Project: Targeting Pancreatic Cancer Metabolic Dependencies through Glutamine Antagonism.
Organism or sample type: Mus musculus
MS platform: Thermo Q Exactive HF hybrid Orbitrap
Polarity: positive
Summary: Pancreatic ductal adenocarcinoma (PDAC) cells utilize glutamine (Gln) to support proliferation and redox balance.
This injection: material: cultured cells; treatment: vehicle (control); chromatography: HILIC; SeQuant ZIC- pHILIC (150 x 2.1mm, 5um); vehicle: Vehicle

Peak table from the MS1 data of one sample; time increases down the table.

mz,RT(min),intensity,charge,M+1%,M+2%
295.102,11.40,3.0e4,-,-,-
352.054,11.42,2.1e5,-,-,-
168.069,11.42,1.3e5,-,-,-
220.081,11.42,5.5e4,-,-,-
563.141,11.42,4.1e4,-,-,-
402.143,11.42,3.6e4,-,-,-
541.159,11.44,2.2e5,1,20,-
122.006,11.44,1.2e5,-,-,-
103.956,11.44,1.1e5,-,-,-
78.070,11.44,1.1e5,-,-,-
191.040,11.44,4.9e4,-,-,-
229.118,11.44,4.3e4,-,-,-
681.119,11.44,4.2e4,-,-,-
332.076,11.44,3.5e4,-,-,-
237.911,11.44,3.4e4,-,-,-
212.207,11.46,9.3e4,-,-,-
76.022,11.46,5.2e4,-,-,-
185.032,11.46,4.5e4,-,-,-
112.040,11.46,3.9e4,-,-,-
130.023,11.49,1.8e5,-,-,-
130.077,11.49,1.6e5,-,-,-
147.108,11.49,1.5e5,-,-,-
78.080,11.49,1.3e5,-,-,-
122.003,11.49,1.2e5,-,-,-
78.057,11.49,1.2e5,-,-,-
307.991,11.49,8.2e4,-,-,-
386.067,11.49,7.8e4,-,-,-
361.181,11.49,7.7e4,-,-,-
659.136,11.49,6.9e4,-,-,-
152.031,11.49,5.8e4,-,-,-
129.996,11.49,5.8e4,-,-,-
343.208,11.49,5.7e4,-,-,-
78.046,11.49,5.1e4,-,-,-
147.012,11.49,4.9e4,-,-,-
146.655,11.49,3.3e4,-,-,-
151.048,11.51,9.1e4,-,-,-
460.192,11.51,7.3e4,-,-,-
245.058,11.51,6.2e4,-,-,-
121.966,11.51,4.3e4,-,-,-
408.049,11.51,4.2e4,-,-,-
